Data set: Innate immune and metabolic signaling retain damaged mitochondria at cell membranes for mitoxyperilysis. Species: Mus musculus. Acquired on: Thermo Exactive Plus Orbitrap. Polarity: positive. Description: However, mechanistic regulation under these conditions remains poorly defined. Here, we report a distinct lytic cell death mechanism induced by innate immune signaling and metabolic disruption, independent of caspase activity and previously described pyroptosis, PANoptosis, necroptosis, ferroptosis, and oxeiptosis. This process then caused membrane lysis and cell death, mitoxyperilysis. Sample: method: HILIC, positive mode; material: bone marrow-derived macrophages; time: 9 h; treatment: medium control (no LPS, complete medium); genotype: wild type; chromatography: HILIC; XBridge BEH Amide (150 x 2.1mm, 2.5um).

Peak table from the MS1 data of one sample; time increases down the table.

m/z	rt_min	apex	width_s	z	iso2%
371.3144	1.81	2.4e5	73	-	-
124.0764	1.85	1.3e6	9	1	-
96.0681	1.85	5.8e5	32	-	-
263.2363	1.85	2.2e5	101	-	-
74.1131	1.88	1.2e6	21	-	-
74.0803	1.88	4.0e5	12	-	-
229.1582	1.92	3.3e5	62	-	-
203.1119	1.92	3.2e5	25	-	-
176.1055	1.96	2.8e6	28	1	-
161.0820	1.96	2.5e6	67	1	-
135.0790	1.96	2.1e6	16	-	-
68.0495	1.96	1.9e6	30	1	-
94.0525	1.96	1.6e6	14	-	-
126.0661	1.96	1.0e6	87	-	-
112.0630	1.96	6.9e5	14	-	-
140.0579	1.96	6.7e5	16	-	-
100.0392	1.96	5.9e5	30	-	-
79.0290	1.96	5.4e5	39	-	-
125.0708	1.96	5.0e5	64	-	-
119.0855	1.96	4.3e5	62	-	-
61.0479	1.96	3.9e5	57	-	-
326.2680	1.96	3.5e5	62	-	-
111.0552	1.96	2.7e5	37	-	-
282.1804	1.96	2.6e5	55	-	-
152.0453	1.96	2.3e5	14	-	-
126.0934	2.00	3.8e5	18	-	-
138.1025	2.04	1.1e6	67	-	-
69.0448	2.04	4.7e5	67	-	-
80.0494	2.04	3.5e5	94	-	-
95.0239	2.08	6.0e5	83	-	-
81.0698	2.08	2.7e5	101	-	-
74.1047	2.08	2.5e5	14	-	-
82.0482	2.11	1.9e6	21	-	-
124.0764	2.11	1.5e6	14	-	-
111.0664	2.11	5.2e5	99	-	-
126.0935	2.11	3.8e5	11	-	-
95.0855	2.11	3.6e5	113	-	-
125.0952	2.11	2.5e5	35	-	-
164.0947	2.11	2.4e5	60	-	-
124.1239	2.11	2.2e5	23	-	-
74.1132	2.15	1.2e6	9	-	-
564.3798	2.15	4.7e5	9	-	-
102.0661	2.15	2.9e5	21	-	-
536.3494	2.15	2.8e5	11	-	-
74.1130	2.19	9.7e5	9	-	-
74.0889	2.19	3.4e5	14	-	-
74.0875	2.19	2.7e5	25	-	-
74.0795	2.23	1.6e6	21	1	-
66.0339	2.23	5.0e5	48	-	-
74.1135	2.27	7.0e5	14	-	-
335.1991	2.27	5.8e5	9	-	-
71.0686	2.27	2.6e5	106	-	-
413.3397	2.31	4.3e5	12	-	-
74.1131	2.34	1.3e6	12	1	-
125.0839	2.38	2.1e6	21	1	-
122.0712	2.38	1.6e6	255	-	-
72.0682	2.42	2.6e6	19	-	-
137.0947	2.42	2.2e6	147	-	-
124.0764	2.42	1.2e6	23	-	-
74.0601	2.42	7.7e5	19	-	-
83.0495	2.42	6.9e5	122	-	-
83.0239	2.42	6.4e5	145	-	-
140.0773	2.42	3.8e5	41	-	-
124.1231	2.42	3.6e5	16	-	-
84.0637	2.42	3.1e5	177	-	-
126.0934	2.42	2.8e5	12	-	-
74.1133	2.46	1.0e6	9	1	-
74.0795	2.50	1.3e6	9	-	-
74.0893	2.50	4.2e5	21	-	-
94.0525	2.54	1.8e6	9	-	-
82.0481	2.54	1.5e6	14	-	-
74.1132	2.54	1.0e6	18	-	-
112.0630	2.54	7.9e5	9	-	-
425.2093	2.54	3.6e5	9	1	-
93.0447	2.54	2.7e5	12	-	-
111.0916	2.57	1.9e6	166	-	-
97.0760	2.57	1.5e6	41	-	-
155.1541	2.57	4.5e5	261	-	-
109.0759	2.57	3.7e5	11	-	-
99.0916	2.57	3.5e5	99	-	-
74.0904	2.57	3.0e5	28	-	-
152.0817	2.57	2.3e5	23	-	-
75.0934	2.61	2.1e6	32	-	-
74.1134	2.61	1.3e6	16	-	-
74.0799	2.61	1.2e6	11	-	-
127.1229	2.61	6.7e5	281	-	-
73.0761	2.61	3.3e5	9	-	-
117.1103	2.61	3.2e5	73	-	-
74.1060	2.61	2.2e5	14	-	-
459.3606	2.65	3.0e5	11	-	-
473.3764	2.65	2.2e5	11	-	-
154.1589	2.69	5.3e5	197	-	-
74.1129	2.73	1.1e6	11	-	-
74.0791	2.73	6.9e5	9	-	-
74.0797	2.80	9.9e5	9	-	-
74.0807	2.80	3.0e5	11	-	-
126.0935	2.80	3.0e5	23	-	-
157.0131	2.84	2.2e5	12	-	-
74.0794	2.88	1.1e6	9	-	-
195.1854	2.88	5.1e5	277	-	-
74.0894	2.88	4.6e5	11	-	-
196.1807	2.88	3.2e5	112	-	-
236.2117	2.88	2.7e5	76	-	-
74.0855	2.88	2.4e5	11	-	-
74.0880	2.88	2.2e5	21	-	-
74.1027	2.92	6.1e5	23	-	-
74.0899	2.92	6.1e5	12	-	-
166.1086	2.92	4.6e5	23	-	-
126.0935	2.92	3.9e5	21	-	-
176.1055	2.96	2.6e6	18	1	-
125.0833	2.96	2.1e6	21	-	-
135.0790	2.96	1.8e6	18	-	-
74.1133	2.96	1.1e6	18	-	-
124.0506	2.96	1.1e6	18	-	-
147.0790	2.96	2.4e5	16	-	-
74.0796	3.00	1.2e6	11	-	-
74.1033	3.00	7.1e5	34	-	-
74.1129	3.07	1.5e6	9	-	-
74.1018	3.07	4.9e5	41	-	-
166.1226	3.07	2.2e5	46	-	-
117.1386	3.11	2.9e6	120	-	-
156.1495	3.11	2.3e5	66	-	-
72.0682	3.15	2.4e6	34	-	-
125.0829	3.15	1.8e6	55	-	-
74.0795	3.15	1.4e6	11	1	-
425.1699	3.15	8.3e5	16	1	-
358.1276	3.15	3.8e5	16	-	-
74.1071	3.15	2.3e5	18	-	-
74.0849	3.15	2.2e5	16	-	-
251.0697	3.19	2.3e6	16	1	-
639.1971	3.19	1.5e6	11	1	-
147.0803	3.19	1.3e6	16	1	-
74.1134	3.19	1.1e6	9	-	-
367.1642	3.19	1.1e6	16	1	-
347.0671	3.19	8.2e5	16	-	-
397.1385	3.19	8.1e5	18	1	-
74.0894	3.19	7.1e5	11	-	-
386.1588	3.19	6.0e5	16	1	-
121.0283	3.19	4.1e5	16	-	-
350.1378	3.19	3.3e5	9	-	-
368.1596	3.19	2.8e5	11	-	-
307.0955	3.19	2.5e5	14	-	-
75.0934	3.22	2.4e6	104	-	-
421.2114	3.22	3.5e5	16	-	-
181.1698	3.22	2.2e5	124	-	-
74.0794	3.26	1.3e6	14	-	-
74.0894	3.26	7.3e5	11	-	-
74.1138	3.26	3.9e5	18	-	-
74.0901	3.30	6.5e5	30	-	-
156.1746	3.30	3.5e5	177	-	-
101.0345	3.34	1.9e6	48	-	-
74.1132	3.38	1.3e6	23	-	-
74.0803	3.38	5.2e5	9	-	-
259.1681	3.38	2.5e5	27	-	-
74.0797	3.41	1.2e6	14	-	-
143.1178	3.41	2.8e5	103	-	-
308.1273	3.41	2.2e5	14	-	-
124.1231	3.45	3.0e5	28	-	-
152.0454	3.45	2.5e5	25	-	-
712.2324	3.49	9.4e5	7	1	36
564.1957	3.53	1.2e6	9	1	-
371.2798	3.53	5.2e5	9	-	-
681.4171	3.53	4.9e5	9	1	28
327.0772	3.53	3.9e5	11	-	-
541.1205	3.53	3.4e5	9	-	-
355.0689	3.53	2.3e5	9	-	-
721.5045	3.57	4.5e5	9	1	-
659.5261	3.57	3.8e5	9	-	-
778.5505	3.57	3.0e5	9	-	-
647.4571	3.60	2.4e6	21	1	14
74.0895	3.60	5.6e5	23	-	-
370.4035	3.60	3.5e5	11	-	-
391.2833	3.60	2.7e5	7	-	-
126.0934	3.64	3.3e5	76	-	-
169.0844	3.64	2.2e5	35	-	-
309.1810	3.68	2.5e6	7	-	-
604.3623	3.68	2.1e6	7	-	-
101.0345	3.68	1.8e6	67	-	-
521.9910	3.68	7.9e5	7	-	-
332.8707	3.72	1.1e6	9	-	-
74.0795	3.72	1.0e6	30	-	-
149.0232	3.72	5.3e5	14	-	-
640.8928	3.72	4.9e5	7	-	-
371.1004	3.72	3.6e5	12	-	-
427.2506	3.72	3.6e5	9	-	-
223.0633	3.72	2.5e5	14	-	-
113.0596	3.76	2.8e6	9	-	-
338.2164	3.76	1.8e6	9	-	-
368.3877	3.76	1.7e6	14	1	-
68.0496	3.76	1.7e6	32	-	-
94.0525	3.76	1.1e6	28	-	-
343.1718	3.76	7.6e5	7	-	-
140.0579	3.76	5.7e5	19	-	-
397.1999	3.76	5.0e5	9	-	-
749.3948	3.76	4.2e5	9	-	-
263.1273	3.76	2.6e5	9	-	-
399.2496	3.80	3.0e6	7	-	-
472.3390	3.80	2.2e6	7	-	-
366.2476	3.80	1.4e6	9	-	-
352.2320	3.80	1.3e6	9	-	-
